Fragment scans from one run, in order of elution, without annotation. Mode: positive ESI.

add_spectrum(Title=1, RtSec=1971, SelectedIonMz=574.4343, mass=[107.0543, 130.0711, 133.0955, 257.1019, 261.2419, 299.2582, 309.2809, 319.8867, 323.2794, 363.2825, 371.2174, 372.2709, 400.1329, 424.0668, 531.2528, 532.2460, 555.4391, 570.6536, 571.4806, 572.5619, 574.4324], RelativeIntensity=[21, 21, 21, 18, 21, 13, 32, 17, 15, 20, 31, 13, 14, 15, 13, 13, 28, 20, 26, 26, 1000])

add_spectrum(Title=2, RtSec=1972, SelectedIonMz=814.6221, mass=[95.0817, 109.0985, 117.0911, 133.0802, 309.1809, 310.1949, 328.1876, 339.3239, 340.3327, 341.3458, 353.2159, 383.3491, 384.3488, 427.3711, 471.4015, 485.2967, 547.3182, 797.5932, 798.5953, 799.5943, 800.5952, 814.6226], RelativeIntensity=[21, 35, 22, 62, 17, 13, 11, 42, 12, 13, 19, 30, 30, 17, 17, 11, 25, 171, 299, 96, 22, 1000])

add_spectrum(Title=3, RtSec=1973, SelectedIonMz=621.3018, mass=[403.1854, 431.2012, 432.2027, 433.2251, 434.2387, 445.2077, 446.2088, 447.2111, 448.2244, 459.2164, 460.2313, 461.2205, 462.2365, 473.2364, 488.2508, 505.2317, 533.2578, 534.2478, 561.2707, 562.2790, 619.4472, 621.3036], RelativeIntensity=[16, 30, 35, 45, 31, 33, 34, 37, 25, 45, 61, 150, 30, 36, 18, 59, 71, 32, 63, 42, 17, 1000])

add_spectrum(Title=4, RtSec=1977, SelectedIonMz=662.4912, mass=[117.0875, 262.1857, 283.2574, 291.2094, 320.2293, 349.2480, 393.2791, 405.3025, 407.2946, 455.3748, 465.3351, 495.4093, 503.3072, 523.3492, 540.3990, 582.4046, 625.4310, 643.5201, 645.6862, 659.5385, 660.4797, 662.4871], RelativeIntensity=[75, 18, 30, 22, 19, 49, 25, 19, 37, 23, 29, 19, 22, 23, 22, 23, 29, 23, 19, 40, 82, 1000])

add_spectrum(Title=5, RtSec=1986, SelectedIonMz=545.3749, mass=[110.0994, 123.1167, 296.3310, 298.3344, 328.7277, 348.3515, 385.3037, 401.2211, 421.1678, 423.4493, 434.2482, 460.1820, 461.0951, 506.4889, 511.3937, 529.3834, 530.3589, 542.5298, 543.3972, 543.5985, 543.7435, 545.3782], RelativeIntensity=[16, 11, 13, 13, 10, 11, 14, 13, 12, 11, 13, 11, 15, 13, 16, 12, 14, 10, 36, 15, 14, 1000])

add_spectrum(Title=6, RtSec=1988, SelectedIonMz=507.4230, mass=[111.0242, 121.0719, 145.0820, 278.9427, 285.2684, 285.8787, 306.2775, 307.2482, 310.8395, 331.2321, 352.1741, 407.0948, 428.3815, 463.4040, 469.3683, 472.3410, 473.3725, 476.4225, 486.5559, 489.3836, 504.4580, 505.4274], RelativeIntensity=[667, 804, 961, 274, 647, 314, 980, 765, 471, 765, 726, 274, 843, 569, 961, 784, 1000, 353, 471, 588, 627, 804])

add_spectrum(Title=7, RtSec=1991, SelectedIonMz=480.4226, mass=[102.1205, 107.0631, 133.0823, 239.1522, 269.2825, 283.1737, 313.3110, 314.3163, 357.3334, 375.3380, 376.3434, 407.3435, 419.3660, 439.1200, 441.1215, 463.1831, 463.3960, 464.3981, 465.3930, 466.4032, 478.3126, 478.4462], RelativeIntensity=[21, 31, 150, 22, 25, 50, 169, 51, 83, 29, 32, 28, 95, 25, 38, 20, 1000, 255, 47, 23, 33, 21])

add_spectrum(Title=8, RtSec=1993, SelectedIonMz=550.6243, mass=[133.0859, 283.1775, 296.3259, 298.3452, 299.3484, 339.3162, 533.4380, 534.4363, 550.6246], RelativeIntensity=[10, 26, 13, 106, 25, 10, 64, 19, 1000])

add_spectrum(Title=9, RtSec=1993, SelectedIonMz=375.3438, mass=[103.0714, 105.0728, 108.0688, 111.1297, 264.1399, 290.2888, 297.2370, 305.3616, 307.9567, 327.2830, 339.1806, 344.2541, 373.2366, 373.3039], RelativeIntensity=[189, 195, 514, 200, 227, 173, 1000, 265, 59, 189, 135, 27, 211, 195])

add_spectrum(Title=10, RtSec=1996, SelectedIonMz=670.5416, mass=[117.0906, 133.0829, 257.2508, 273.1932, 283.2528, 285.2741, 291.2113, 294.3338, 301.2695, 302.2658, 371.2401, 389.2535, 389.3320, 407.3365, 447.3162, 459.2688, 503.3080, 505.3810, 563.3706, 621.3961, 667.9973, 670.5450], RelativeIntensity=[15, 16, 12, 16, 14, 15, 22, 13, 155, 33, 17, 18, 25, 39, 15, 17, 11, 18, 23, 21, 12, 1000])

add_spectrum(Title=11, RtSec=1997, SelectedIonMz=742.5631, mass=[193.1002, 269.2759, 276.2099, 285.2099, 291.7297, 309.2793, 310.2702, 311.2908, 312.2985, 313.2938, 320.7607, 355.3145, 383.2880, 411.3570, 443.3594, 648.4274, 700.9913, 725.5347, 726.5378, 727.5521, 740.4697, 742.5597], RelativeIntensity=[35, 56, 29, 32, 28, 54, 35, 1000, 344, 104, 33, 37, 29, 28, 49, 50, 39, 283, 75, 132, 52, 798])

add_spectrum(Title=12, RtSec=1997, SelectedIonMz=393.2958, mass=[87.8984, 121.0173, 133.0858, 151.0975, 281.1564, 282.1723, 282.2748, 298.7141, 326.3546, 350.2223, 375.0388, 375.3527, 376.3542, 393.3007], RelativeIntensity=[7, 55, 49, 68, 49, 57, 61, 51, 22, 37, 15, 134, 93, 1000])

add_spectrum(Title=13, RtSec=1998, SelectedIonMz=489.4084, mass=[57.0141, 105.0623, 107.0871, 121.1371, 130.1452, 211.7544, 360.7770, 445.3519, 461.9799, 469.4119, 485.8571, 486.0820, 486.3737, 486.9654, 487.1257, 487.3908], RelativeIntensity=[30, 76, 76, 104, 81, 32, 59, 40, 85, 79, 21, 21, 289, 21, 34, 1000])

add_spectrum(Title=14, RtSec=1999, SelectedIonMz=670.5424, mass=[118.0912, 211.7649, 257.2456, 281.1954, 301.2714, 302.2752, 331.2250, 345.3206, 383.6577, 389.3183, 390.2310, 407.3366, 429.2895, 447.3550, 455.3196, 500.3497, 564.3779, 653.4853, 655.4907, 667.2580, 668.4706, 670.5441], RelativeIntensity=[8, 9, 12, 11, 144, 32, 9, 8, 7, 36, 7, 19, 8, 48, 8, 7, 8, 9, 7, 8, 8, 1000])

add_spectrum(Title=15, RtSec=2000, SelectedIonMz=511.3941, mass=[133.0762, 190.8911, 314.8098, 344.4035, 385.2251, 398.3653, 413.2236, 464.1499, 465.2817, 469.3481, 472.0934, 473.1617, 474.3601, 476.0505, 482.3590, 507.3493, 508.5783, 508.8396, 509.2050, 509.3313, 509.4671, 511.3991], RelativeIntensity=[21, 30, 28, 18, 23, 16, 26, 15, 8, 37, 8, 8, 18, 26, 28, 9, 20, 9, 12, 14, 30, 1000])

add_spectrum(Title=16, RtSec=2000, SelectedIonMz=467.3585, mass=[96.0786, 107.0866, 218.7933, 283.0931, 325.0548, 340.3210, 367.2524, 423.3548, 424.1600, 438.4666, 452.4461, 465.3576], RelativeIntensity=[1000, 729, 208, 375, 792, 604, 750, 625, 938, 709, 896, 500])

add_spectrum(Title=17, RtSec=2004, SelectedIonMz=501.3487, mass=[229.7477, 283.1394, 299.2338, 300.8482, 359.1996, 398.3330, 458.1135, 460.1051, 483.3564, 494.1165, 497.2818, 498.4762, 498.7917, 499.3899, 499.6053, 501.3509], RelativeIntensity=[7, 13, 18, 5, 15, 10, 16, 13, 15, 7, 13, 18, 7, 35, 6, 1000])

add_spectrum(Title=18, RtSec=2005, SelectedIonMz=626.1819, mass=[283.2585, 285.0048, 286.0238, 299.0634, 300.0612, 355.0684, 356.0656, 357.0625, 371.0576, 373.0681, 373.2121, 400.9723, 415.2555, 418.9879, 419.9910, 420.9869, 489.0437, 577.1181, 579.1522, 593.1162, 594.1096, 626.1786], RelativeIntensity=[57, 52, 55, 189, 126, 1000, 245, 152, 89, 61, 48, 59, 53, 117, 73, 54, 103, 77, 55, 108, 58, 46])

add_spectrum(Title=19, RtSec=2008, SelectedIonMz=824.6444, mass=[59.9588, 97.0570, 117.1255, 255.2291, 256.2448, 283.2646, 289.2326, 309.3358, 312.1749, 343.7416, 344.1018, 400.1896, 431.3557, 444.3059, 453.1523, 535.3403, 578.1119, 646.4170, 677.6677, 759.6244, 808.5963, 824.6446], RelativeIntensity=[56, 119, 72, 479, 172, 130, 72, 81, 157, 72, 60, 94, 58, 78, 65, 65, 87, 119, 85, 78, 76, 1000])

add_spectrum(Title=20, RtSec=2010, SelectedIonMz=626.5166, mass=[133.0768, 181.0798, 269.1842, 283.2545, 299.0677, 301.2701, 302.2772, 344.9615, 345.3034, 355.0809, 356.0668, 357.0573, 363.3055, 403.3350, 405.3334, 418.9927, 419.9883, 420.9935, 429.0914, 580.1238, 609.4764, 626.5144], RelativeIntensity=[13, 13, 13, 19, 32, 92, 20, 14, 27, 67, 28, 30, 19, 66, 15, 13, 16, 17, 18, 14, 13, 1000])

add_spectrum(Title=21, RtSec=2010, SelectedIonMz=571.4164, mass=[115.0699, 116.0705, 296.2899, 313.3081, 319.2313, 328.2352, 359.3193, 371.2247, 441.2579, 464.3464, 481.1418, 485.3057, 486.3344, 503.3035, 537.2875, 551.4432, 553.4291, 556.4308, 568.4872, 569.3906, 569.5750, 571.4163], RelativeIntensity=[18, 18, 15, 17, 15, 14, 14, 67, 15, 20, 17, 15, 15, 15, 19, 19, 15, 18, 37, 78, 30, 1000])

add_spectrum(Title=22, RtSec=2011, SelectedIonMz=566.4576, mass=[97.0580, 117.0868, 129.0887, 310.3072, 311.2930, 312.3035, 313.3079, 313.8880, 327.1997, 462.3896, 549.4396, 550.4513, 551.4476, 564.6473], RelativeIntensity=[37, 26, 20, 36, 1000, 219, 61, 21, 48, 22, 65, 31, 140, 179])

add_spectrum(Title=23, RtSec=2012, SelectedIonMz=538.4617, mass=[111.1119, 117.0876, 130.1613, 241.2642, 271.2530, 272.2473, 283.2682, 285.2738, 289.2635, 327.1948, 329.3017, 330.3174, 347.3034, 371.3339, 387.3505, 435.3589, 471.0927, 481.3009, 495.3935, 521.4490, 522.4536, 536.6063], RelativeIntensity=[209, 259, 259, 209, 318, 199, 254, 940, 249, 249, 736, 741, 224, 214, 348, 234, 189, 184, 244, 488, 204, 1000])

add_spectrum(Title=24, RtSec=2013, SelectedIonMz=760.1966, mass=[266.9926, 281.0563, 285.0079, 297.0842, 299.0596, 300.0590, 355.0665, 356.0679, 357.0670, 359.0366, 371.0986, 372.1004, 373.0975, 429.0904, 430.0927, 445.1241, 446.1182, 447.1155, 448.1062, 504.1050, 758.6012, 760.1970], RelativeIntensity=[121, 295, 150, 171, 609, 170, 418, 144, 77, 133, 1000, 490, 275, 298, 141, 180, 108, 102, 72, 71, 345, 651])

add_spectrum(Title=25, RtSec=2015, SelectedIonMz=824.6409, mass=[255.0898, 255.2248, 256.2254, 275.1797, 283.2832, 288.0144, 291.2669, 339.7222, 344.2614, 362.2745, 371.7823, 388.2537, 389.3100, 435.3213, 467.3463, 511.3826, 512.3654, 679.5224, 695.0218, 799.2960, 808.5869, 824.6362], RelativeIntensity=[103, 241, 295, 103, 111, 111, 135, 114, 116, 122, 124, 122, 95, 111, 97, 105, 108, 97, 100, 97, 157, 1000])

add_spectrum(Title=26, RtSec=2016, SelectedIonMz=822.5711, mass=[97.0891, 103.0292, 133.0826, 227.2057, 255.2229, 265.1925, 277.2225, 278.2210, 302.2054, 303.2197, 307.2594, 307.7287, 325.2836, 329.1935, 336.2177, 346.2334, 388.4791, 398.2618, 431.0519, 441.3051, 781.0330, 822.5699], RelativeIntensity=[132, 120, 177, 126, 431, 126, 123, 395, 159, 144, 123, 147, 129, 123, 120, 159, 117, 138, 123, 126, 132, 1000])

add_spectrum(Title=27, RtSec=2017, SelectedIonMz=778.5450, mass=[95.0842, 277.2359, 296.1898, 303.6754, 335.2208, 336.2170, 338.1921, 347.1903, 365.2695, 379.7779, 415.8016, 464.3318, 498.9230, 499.3076, 516.3092, 523.3720, 599.5615, 680.4424, 744.8182, 762.5042, 762.8438, 778.5412], RelativeIntensity=[61, 53, 88, 58, 255, 61, 61, 58, 71, 61, 56, 54, 53, 54, 101, 71, 62, 75, 68, 69, 61, 1000])

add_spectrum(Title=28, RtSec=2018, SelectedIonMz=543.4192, mass=[106.0841, 131.0969, 292.0364, 327.2072, 328.2262, 331.2176, 375.2346, 459.4926, 460.0845, 462.1037, 478.0975, 479.1176, 480.1129, 489.3513, 493.3072, 495.8475, 501.1714, 538.9292, 540.5660, 541.2068, 541.4372, 543.4167], RelativeIntensity=[12, 19, 20, 47, 17, 18, 18, 15, 15, 25, 17, 27, 46, 13, 22, 13, 14, 16, 18, 32, 434, 1000])

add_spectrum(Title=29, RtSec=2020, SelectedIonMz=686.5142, mass=[93.0739, 105.0665, 107.0430, 122.0606, 262.1979, 301.2816, 302.2654, 321.2570, 324.8187, 327.1948, 333.2955, 338.2394, 359.3045, 361.2455, 367.2416, 373.2026, 419.2257, 441.3239, 591.3716, 667.6096, 684.5505, 686.5168], RelativeIntensity=[37, 34, 34, 38, 45, 40, 90, 44, 32, 34, 32, 37, 69, 51, 39, 33, 32, 33, 33, 37, 217, 1000])

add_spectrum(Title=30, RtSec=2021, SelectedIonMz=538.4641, mass=[103.0691, 111.1153, 115.0692, 142.1655, 202.1516, 298.3374, 313.3117, 314.3161, 325.8023, 327.2107, 328.2155, 329.3069, 330.3165, 341.3052, 387.4392, 509.3429, 521.4473, 522.4429, 523.4348, 527.3910, 535.4616, 536.6066], RelativeIntensity=[148, 276, 134, 145, 156, 276, 678, 152, 138, 237, 138, 1000, 226, 134, 148, 138, 325, 159, 230, 156, 141, 555])

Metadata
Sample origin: Bacillus velezensis
Acquired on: micrOTOF-Q II
Study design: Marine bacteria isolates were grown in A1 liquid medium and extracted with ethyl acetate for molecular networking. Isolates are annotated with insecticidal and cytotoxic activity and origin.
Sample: medium: A1 liquid medium; extract: ethyl acetate; method: C18 reverse phase, ESI positive, micrOTOF-Q II; insecticidal activity class: C; material: bacterial culture extract
Title: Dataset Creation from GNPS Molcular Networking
